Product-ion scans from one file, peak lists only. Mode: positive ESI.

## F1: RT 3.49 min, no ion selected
<peak mz="184.1000" i="100"/>

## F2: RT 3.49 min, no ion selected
<peak mz="184.1000" i="100"/>

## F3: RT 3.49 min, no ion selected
<peak mz="184.1000" i="100"/>

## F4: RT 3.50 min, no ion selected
<peak mz="346.3000" i="100"/>

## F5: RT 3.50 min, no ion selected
<peak mz="627.5000" i="100"/>

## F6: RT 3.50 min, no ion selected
<peak mz="605.6000" i="100"/>

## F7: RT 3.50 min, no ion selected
<peak mz="649.5000" i="100"/>

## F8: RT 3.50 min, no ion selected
<peak mz="627.5000" i="100"/>

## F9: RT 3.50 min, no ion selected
<peak mz="625.5000" i="100"/>

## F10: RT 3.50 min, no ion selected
<peak mz="623.5000" i="100"/>

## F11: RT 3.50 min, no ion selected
<peak mz="570.6000" i="100"/>

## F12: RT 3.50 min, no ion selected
<peak mz="605.6000" i="100"/>

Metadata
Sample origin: Mus musculus
MS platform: Agilent 6460 QQQ
Treatment: MED1 low-complexity domain with 150 nM RNA
Metabolite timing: added before incubation
Fraction: condensate
Method: standard dilution 1 in 20
Extract: no heat step
Material: liver metabolite extract with MED1 condensates
Project: Biomolecular condensates create phospholipid-enriched microenvironments (Part 6)
